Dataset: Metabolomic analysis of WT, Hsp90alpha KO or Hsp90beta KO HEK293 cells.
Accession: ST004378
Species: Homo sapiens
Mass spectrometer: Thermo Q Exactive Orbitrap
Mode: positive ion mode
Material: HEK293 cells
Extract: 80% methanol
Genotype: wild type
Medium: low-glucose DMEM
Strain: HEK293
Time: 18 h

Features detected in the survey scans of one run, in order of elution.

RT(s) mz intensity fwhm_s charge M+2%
115 651.398 4.9e4 20 2 -
115 354.327 4.1e4 10 - -
116 284.185 2.9e5 14 1 -
116 256.190 1.1e5 12 - -
116 339.220 6.6e4 12 - -
116 187.096 4.9e4 17 - -
116 527.660 4.7e4 7 - -
116 401.262 3.8e4 18 - -
116 224.437 3.0e4 9 - -
118 404.206 3.8e5 15 1 -
118 606.369 2.1e5 20 - -
118 650.395 2.1e5 19 2 -
118 628.382 2.0e5 19 2 -
118 716.434 1.3e5 14 2 -
118 326.254 8.4e4 14 - -
118 738.949 6.3e4 12 - -
118 421.259 5.5e4 14 2 -
118 445.233 5.1e4 14 - -
119 672.408 2.1e5 15 2 -
119 562.343 1.6e5 21 1 -
119 316.211 1.5e5 16 1 -
119 694.421 1.3e5 16 2 -
119 312.238 1.2e5 12 - -
119 356.265 7.4e4 14 - -
119 295.211 4.4e4 10 - -
119 252.159 4.4e4 14 - -
120 342.249 7.0e4 12 - -
120 281.195 6.5e4 13 - -
120 268.211 6.1e4 12 - -
120 377.233 3.5e4 15 - -
120 443.272 3.4e4 16 - -
120 328.232 3.1e4 13 - -
121 237.169 3.0e5 11 1 -
121 584.356 1.8e5 19 2 -
121 606.870 1.2e5 19 2 -
121 518.317 9.5e4 19 2 -
121 379.248 4.3e4 18 - -
123 254.196 2.0e5 11 - -
123 540.330 1.4e5 19 2 -
123 251.185 1.2e5 15 - -
123 399.246 6.0e4 15 2 -
123 692.405 5.9e4 19 - -
123 652.410 5.6e4 16 1 -
123 207.159 5.4e4 16 - -
123 225.196 3.3e4 28 - -
123 224.185 3.2e4 20 - -
123 649.383 2.9e4 10 - -
124 562.844 7.5e4 24 - -
124 608.385 7.4e4 18 - -
124 238.143 7.1e4 14 - -
124 284.206 5.7e4 13 - -
124 736.431 4.1e4 13 - -
125 193.143 1.7e5 13 - -
126 223.154 1.6e5 11 1 -
126 240.180 1.3e5 11 - -
126 564.358 1.1e5 15 - -
126 210.170 6.7e4 11 - -
126 496.303 6.3e4 25 2 -
126 474.290 3.5e4 18 2 -
128 520.332 1.1e5 15 1 -
128 604.353 7.7e4 15 1 -
129 476.306 1.3e5 13 1 -
129 648.379 7.9e4 19 - -
129 560.327 6.8e4 18 1 -
129 260.168 4.0e4 12 - -
130 179.128 2.0e5 12 1 -
130 196.154 1.1e5 12 - -
131 246.152 6.9e4 13 - -
131 516.301 5.5e4 15 - -
133 432.280 1.4e5 13 1 -
133 472.275 4.9e4 14 - -
133 196.133 2.9e4 14 - -
134 152.107 7.7e4 14 - -
135 388.254 1.2e5 16 1 -
135 230.248 9.1e4 19 1 -
135 456.280 3.3e4 17 - -
137 412.254 1.3e5 14 1 -
137 308.206 7.9e4 13 - -
138 344.227 1.0e5 14 1 -
139 232.136 5.3e4 13 - -
142 368.227 3.4e5 14 1 -
143 300.201 7.9e4 14 - -
144 398.238 3.0e4 13 - -
146 218.121 4.0e4 16 - -
146 343.295 3.7e4 21 - -
148 324.201 3.6e5 16 1 -
148 239.149 6.5e4 17 - -
148 307.175 5.5e4 16 - -
150 272.131 6.8e4 16 1 -
150 256.175 5.8e4 14 - -
152 192.159 1.8e5 18 1 -
152 354.212 1.1e5 14 1 -
159 310.186 2.3e5 14 1 -
159 144.048 2.1e5 18 1 -
159 155.118 1.0e5 20 - -
159 265.111 5.1e4 21 - -
159 263.149 4.0e4 16 - -
159 293.159 3.8e4 13 - -
159 212.149 3.1e4 20 - -
160 227.175 1.8e5 12 1 -
